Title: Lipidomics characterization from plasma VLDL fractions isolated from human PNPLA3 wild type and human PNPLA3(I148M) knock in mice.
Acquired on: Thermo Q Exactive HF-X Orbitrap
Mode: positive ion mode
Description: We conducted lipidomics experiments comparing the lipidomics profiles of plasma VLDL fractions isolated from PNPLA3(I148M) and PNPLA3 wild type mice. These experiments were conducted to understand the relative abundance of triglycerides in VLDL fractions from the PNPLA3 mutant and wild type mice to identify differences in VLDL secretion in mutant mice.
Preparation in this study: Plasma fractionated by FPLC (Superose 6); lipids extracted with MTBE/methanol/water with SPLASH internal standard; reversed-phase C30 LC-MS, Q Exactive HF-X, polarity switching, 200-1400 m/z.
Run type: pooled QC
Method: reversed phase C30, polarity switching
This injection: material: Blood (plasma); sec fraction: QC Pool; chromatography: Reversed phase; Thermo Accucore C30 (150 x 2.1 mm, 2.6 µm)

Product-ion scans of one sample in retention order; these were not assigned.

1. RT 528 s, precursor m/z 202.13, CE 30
n,Mass,relative abundance
1,65.55,973
2,68.08,964
3,68.25,937
4,68.28,952
5,102.18,1000
6,134.46,941
7,150.54,971
8,157.01,857
9,159.28,939
10,184.04,841

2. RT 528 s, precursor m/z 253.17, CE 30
n,Mass,relative abundance
1,72.93,178
2,74.88,182
3,121.57,184
4,134.81,223
5,136.43,185
6,165.25,183
7,222.14,1000
8,239.77,211

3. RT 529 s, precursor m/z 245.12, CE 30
n,Mass,relative abundance
1,52.14,336
2,65.39,396
3,68.08,442
4,68.09,416
5,77.26,343
6,88.43,366
7,98.20,368
8,121.45,350
9,129.98,409
10,224.78,1000

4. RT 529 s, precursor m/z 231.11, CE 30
n,Mass,relative abundance
1,51.82,334
2,54.11,328
3,63.07,325
4,67.96,356
5,68.03,402
6,73.96,331
7,75.25,348
8,90.97,326
9,134.35,329
10,223.87,1000

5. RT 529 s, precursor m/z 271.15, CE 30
n,Mass,relative abundance
1,55.94,351
2,62.42,349
3,62.75,361
4,91.70,327
5,164.48,333
6,165.26,326
7,195.83,356
8,210.33,341
9,224.86,1000
10,262.29,404

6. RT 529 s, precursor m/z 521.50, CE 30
n,Mass,relative abundance
1,63.37,219
2,66.01,264
3,73.84,213
4,221.12,437
5,221.14,1000
6,301.49,440
7,336.60,229
8,395.97,222
9,431.24,211
10,468.04,223

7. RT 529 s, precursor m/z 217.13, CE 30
n,Mass,relative abundance
1,60.02,782
2,60.14,727
3,70.91,752
4,92.56,751
5,96.34,762
6,107.12,708
7,143.76,724
8,146.03,1000
9,160.87,864
10,177.79,764

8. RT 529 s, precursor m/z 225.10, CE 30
n,Mass,relative abundance
1,65.35,734
2,71.01,739
3,73.94,657
4,76.21,654
5,76.38,633
6,105.43,679
7,121.03,662
8,153.04,745
9,225.35,1000
10,225.36,877

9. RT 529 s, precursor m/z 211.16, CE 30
n,Mass,relative abundance
1,53.68,998
2,57.67,978
3,65.40,938
4,70.83,903
5,84.40,887
6,85.88,950
7,95.27,876
8,96.07,923
9,137.58,1000
10,156.77,881

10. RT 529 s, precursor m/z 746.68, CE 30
n,Mass,relative abundance
1,58.10,410
2,65.33,423
3,66.78,399
4,67.95,477
5,84.54,399
6,104.76,388
7,225.24,1000
8,229.79,409
9,274.45,390
10,663.09,390

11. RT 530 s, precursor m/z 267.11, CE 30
n,Mass,relative abundance
1,62.84,244
2,65.34,269
3,98.62,255
4,105.21,273
5,131.13,245
6,189.96,239
7,193.95,279
8,204.71,268
9,222.61,1000
10,246.66,293

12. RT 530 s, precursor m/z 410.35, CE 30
n,Mass,relative abundance
1,60.98,134
2,65.39,151
3,68.05,181
4,79.65,145
5,97.38,172
6,99.68,154
7,144.39,137
8,169.35,144
9,221.31,1000
10,301.48,314

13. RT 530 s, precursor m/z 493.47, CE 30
n,Mass,relative abundance
1,62.84,375
2,65.30,364
3,65.31,350
4,67.98,360
5,125.49,352
6,145.34,346
7,198.45,356
8,218.90,379
9,301.49,1000
10,375.43,405

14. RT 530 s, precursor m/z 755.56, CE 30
n,Mass,relative abundance
1,58.62,363
2,85.13,341
3,131.43,348
4,204.99,366
5,221.11,339
6,301.49,1000
7,335.64,378
8,460.27,371
9,590.16,460
10,592.91,427

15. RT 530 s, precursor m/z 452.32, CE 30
n,Mass,relative abundance
1,68.14,505
2,71.00,481
3,74.47,445
4,157.46,452
5,191.61,440
6,221.92,839
7,221.93,1000
8,256.93,484
9,301.49,564
10,421.17,432

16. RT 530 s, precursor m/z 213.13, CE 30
n,Mass,relative abundance
1,58.94,965
2,65.92,824
3,68.64,822
4,80.00,1000
5,81.99,828
6,83.55,905
7,93.43,800
8,99.99,927
9,108.77,820
10,177.08,911

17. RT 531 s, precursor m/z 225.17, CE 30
n,Mass,relative abundance
1,62.67,306
2,65.12,319
3,67.75,309
4,91.63,358
5,119.05,300
6,137.52,292
7,137.52,286
8,142.42,289
9,161.75,281
10,222.11,1000

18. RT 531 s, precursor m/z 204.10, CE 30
n,Mass,relative abundance
1,62.44,858
2,67.62,848
3,67.70,875
4,67.71,848
5,67.77,970
6,70.55,888
7,70.55,860
8,115.25,878
9,118.74,1000
10,135.31,859

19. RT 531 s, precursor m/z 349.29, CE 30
n,Mass,relative abundance
1,56.95,504
2,65.63,541
3,77.60,480
4,77.60,442
5,108.51,451
6,162.21,459
7,222.61,933
8,222.62,1000
9,301.50,474
10,347.75,499

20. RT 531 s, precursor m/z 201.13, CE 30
n,Mass,relative abundance
1,50.47,1000
2,50.61,802
3,65.29,799
4,77.15,813
5,77.19,828
6,100.89,841
7,107.60,813
8,120.51,920
9,133.27,759
10,137.04,787

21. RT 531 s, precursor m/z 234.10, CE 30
n,Mass,relative abundance
1,58.36,585
2,77.69,586
3,93.51,596
4,108.36,599
5,119.84,765
6,120.33,585
7,157.80,587
8,185.44,593
9,224.69,604
10,224.70,1000

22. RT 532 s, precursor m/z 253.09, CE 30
n,Mass,relative abundance
1,58.23,418
2,62.86,443
3,62.86,433
4,65.36,414
5,65.44,528
6,213.80,449
7,222.77,851
8,222.79,1000
9,223.39,407
10,224.09,406

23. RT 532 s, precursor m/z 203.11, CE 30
n,Mass,relative abundance
1,62.63,756
2,62.78,743
3,65.28,739
4,65.36,767
5,67.91,893
6,77.12,896
7,101.31,1000
8,129.29,771
9,155.54,835
10,179.55,750

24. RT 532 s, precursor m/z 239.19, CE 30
n,Mass,relative abundance
1,68.66,535
2,68.71,541
3,71.55,665
4,71.55,579
5,82.57,672
6,103.21,549
7,117.78,560
8,168.81,527
9,224.56,1000
10,224.57,536

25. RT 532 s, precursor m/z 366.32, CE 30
n,Mass,relative abundance
1,60.48,284
2,65.35,349
3,67.62,264
4,68.07,343
5,68.08,302
6,117.76,290
7,134.68,285
8,223.25,1000
9,321.39,280
10,358.54,281

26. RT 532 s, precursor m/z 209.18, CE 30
n,Mass,relative abundance
1,65.20,1000
2,65.27,761
3,68.00,881
4,77.14,951
5,105.71,767
6,111.96,839
7,139.37,834
8,141.24,751
9,144.74,878
10,200.63,872

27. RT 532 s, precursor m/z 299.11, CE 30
n,Mass,relative abundance
1,58.16,318
2,77.84,368
3,81.33,372
4,91.43,361
5,153.77,345
6,163.44,314
7,215.14,312
8,223.34,1000
9,223.36,338
10,248.57,418

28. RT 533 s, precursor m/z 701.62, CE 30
n,Mass,relative abundance
1,62.85,318
2,62.86,281
3,62.90,267
4,99.14,344
5,110.59,353
6,182.18,294
7,221.69,1000
8,276.33,273
9,285.04,273
10,326.90,289

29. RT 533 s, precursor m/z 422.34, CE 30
n,Mass,relative abundance
1,68.73,434
2,119.30,373
3,144.55,349
4,151.31,347
5,221.82,1000
6,221.84,816
7,275.27,371
8,301.49,392
9,358.28,345
10,367.58,380

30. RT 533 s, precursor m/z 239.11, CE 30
n,Mass,relative abundance
1,53.24,153
2,62.87,189
3,62.97,175
4,74.02,200
5,80.78,175
6,90.87,156
7,126.68,151
8,142.67,161
9,144.17,176
10,221.38,1000

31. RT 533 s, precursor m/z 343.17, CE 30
n,Mass,relative abundance
1,62.61,159
2,62.89,157
3,65.36,167
4,68.08,160
5,70.54,176
6,111.12,173
7,221.12,1000
8,230.08,186
9,301.48,348
10,301.50,270

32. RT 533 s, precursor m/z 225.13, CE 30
n,Mass,relative abundance
1,51.64,524
2,58.65,559
3,65.90,560
4,65.93,520
5,70.93,565
6,73.77,655
7,172.80,572
8,224.93,1000
9,224.94,579

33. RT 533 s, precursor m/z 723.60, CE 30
n,Mass,relative abundance
1,73.90,505
2,76.61,496
3,77.19,621
4,88.97,627
5,110.71,520
6,124.50,523
7,130.51,547
8,224.08,1000
9,303.72,508
10,375.54,522

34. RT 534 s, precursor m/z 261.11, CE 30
n,Mass,relative abundance
1,62.78,380
2,62.83,354
3,71.30,423
4,73.91,396
5,165.73,340
6,171.43,353
7,183.43,371
8,187.82,376
9,213.74,326
10,225.26,1000

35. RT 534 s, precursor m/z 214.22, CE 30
n,Mass,relative abundance
1,65.49,848
2,68.51,872
3,70.98,832
4,74.10,842
5,88.71,848
6,104.02,1000
7,110.64,903
8,129.30,903
9,130.04,851
10,139.20,968

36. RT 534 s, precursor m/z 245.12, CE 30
n,Mass,relative abundance
1,55.94,554
2,67.98,570
3,74.08,555
4,77.33,546
5,97.09,651
6,108.71,601
7,126.09,573
8,195.98,629
9,205.13,543
10,225.65,1000

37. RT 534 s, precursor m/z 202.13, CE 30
n,Mass,relative abundance
1,51.71,696
2,52.61,844
3,60.67,824
4,62.90,1000
5,65.51,910
6,65.54,869
7,68.24,810
8,97.83,863
9,126.14,875
10,145.38,875

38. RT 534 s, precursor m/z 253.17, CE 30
n,Mass,relative abundance
1,52.20,743
2,53.76,722
3,66.49,746
4,102.10,1000
5,121.22,770
6,136.15,777
7,155.47,723
8,163.92,745
9,178.20,718
10,212.32,845

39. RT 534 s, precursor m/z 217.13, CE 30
n,Mass,relative abundance
1,60.56,764
2,62.93,795
3,62.94,772
4,68.15,1000
5,98.26,983
6,107.44,885
7,124.31,877
8,156.19,876
9,159.49,890
10,171.02,900

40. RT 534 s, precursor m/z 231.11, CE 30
n,Mass,relative abundance
1,53.94,298
2,62.81,313
3,65.34,386
4,65.42,311
5,81.56,309
6,82.83,292
7,101.33,347
8,124.58,295
9,146.73,327
10,223.86,1000

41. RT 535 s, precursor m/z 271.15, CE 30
n,Mass,relative abundance
1,56.81,555
2,65.34,611
3,65.34,467
4,68.06,716
5,70.83,599
6,73.97,500
7,123.90,497
8,161.31,443
9,224.85,679
10,224.87,1000

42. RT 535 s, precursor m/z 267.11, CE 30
n,Mass,relative abundance
1,60.42,416
2,62.86,400
3,80.65,455
4,93.29,395
5,107.73,398
6,167.50,402
7,185.50,402
8,225.03,396
9,225.04,434
10,225.35,1000

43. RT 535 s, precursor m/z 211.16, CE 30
n,Mass,relative abundance
1,65.26,861
2,65.33,990
3,67.95,1000
4,67.96,952
5,70.81,905
6,105.03,848
7,117.11,952
8,139.13,966
9,167.13,886
10,180.08,924

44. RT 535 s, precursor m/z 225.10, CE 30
n,Mass,relative abundance
1,58.13,803
2,62.73,817
3,62.75,766
4,68.01,918
5,92.59,939
6,102.03,764
7,102.07,935
8,124.24,786
9,148.71,833
10,181.41,1000

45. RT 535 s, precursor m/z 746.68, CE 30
n,Mass,relative abundance
1,65.23,470
2,65.33,471
3,70.80,500
4,70.84,604
5,135.53,511
6,179.71,460
7,205.59,467
8,224.89,1000
9,344.69,489
10,347.36,457

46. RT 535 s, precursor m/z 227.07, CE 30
n,Mass,relative abundance
1,69.05,458
2,91.89,521
3,99.49,461
4,118.09,477
5,118.33,465
6,120.32,547
7,133.88,443
8,182.81,459
9,224.88,1000
10,224.90,551

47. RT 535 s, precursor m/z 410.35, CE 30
n,Mass,relative abundance
1,62.80,264
2,90.75,249
3,101.68,268
4,170.31,245
5,221.30,1000
6,221.31,691
7,234.57,261
8,257.83,292
9,259.32,253
10,301.49,451

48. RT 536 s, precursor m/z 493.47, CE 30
n,Mass,relative abundance
1,67.94,485
2,76.90,556
3,129.16,473
4,169.22,500
5,223.59,500
6,224.31,608
7,224.32,1000
8,330.32,495
9,405.33,530
10,451.10,485

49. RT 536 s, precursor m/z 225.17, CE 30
n,Mass,relative abundance
1,56.08,202
2,62.88,213
3,62.89,206
4,65.51,199
5,67.43,197
6,74.08,233
7,83.59,214
8,95.50,227
9,162.46,209
10,221.59,1000

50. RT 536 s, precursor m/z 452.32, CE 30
n,Mass,relative abundance
1,68.19,159
2,70.99,154
3,71.01,175
4,74.14,150
5,77.93,152
6,159.62,151
7,221.14,1000
8,301.49,327
9,313.08,150
10,322.48,160

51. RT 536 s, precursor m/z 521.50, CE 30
n,Mass,relative abundance
1,52.92,433
2,62.26,431
3,62.58,428
4,89.72,478
5,117.29,415
6,129.97,434
7,176.12,421
8,180.47,414
9,225.29,1000
10,296.40,512

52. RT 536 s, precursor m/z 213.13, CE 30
n,Mass,relative abundance
1,53.76,812
2,55.00,849
3,59.38,852
4,62.89,1000
5,62.90,940
6,70.95,871
7,87.82,872
8,102.36,998
9,148.32,917
10,152.44,878

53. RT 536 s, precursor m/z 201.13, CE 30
n,Mass,relative abundance
1,65.94,825
2,68.06,1000
3,69.36,746
4,74.02,706
5,77.29,759
6,77.31,775
7,79.12,744
8,92.98,735
9,166.81,783
10,193.85,702

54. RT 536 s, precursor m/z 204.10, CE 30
n,Mass,relative abundance
1,60.42,871
2,63.73,925
3,70.92,913
4,112.29,909
5,112.67,1000
6,149.52,870
7,149.53,870
8,166.25,885
9,188.58,896
10,199.88,916

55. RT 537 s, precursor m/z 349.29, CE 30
n,Mass,relative abundance
1,64.76,288
2,66.15,282
3,108.92,274
4,129.97,267
5,222.60,290
6,222.61,1000
7,225.12,311
8,242.47,326
9,253.27,289
10,261.98,268

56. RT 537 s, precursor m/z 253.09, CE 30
n,Mass,relative abundance
1,65.28,298
2,68.01,289
3,68.09,307
4,74.00,342
5,102.10,343
6,135.26,321
7,199.23,294
8,222.98,566
9,223.00,1000
10,239.04,318

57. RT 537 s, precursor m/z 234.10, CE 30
n,Mass,relative abundance
1,52.68,500
2,63.41,529
3,65.94,501
4,68.63,539
5,71.55,531
6,76.66,501
7,128.75,536
8,156.04,650
9,202.55,517
10,224.69,1000

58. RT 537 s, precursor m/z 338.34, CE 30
n,Mass,relative abundance
1,65.43,521
2,90.30,468
3,92.76,499
4,150.55,503
5,151.57,462
6,156.06,494
7,169.44,523
8,189.48,555
9,189.83,506
10,225.61,1000

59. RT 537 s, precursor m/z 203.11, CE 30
n,Mass,relative abundance
1,58.53,760
2,62.92,717
3,65.47,724
4,71.82,902
5,77.17,771
6,80.56,898
7,80.83,989
8,123.20,1000
9,166.27,797

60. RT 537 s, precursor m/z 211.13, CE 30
n,Mass,relative abundance
1,61.66,936
2,62.68,894
3,62.74,1000
4,65.14,796
5,65.28,958
6,67.96,945
7,73.85,794
8,96.95,912
9,104.12,842
10,173.86,902
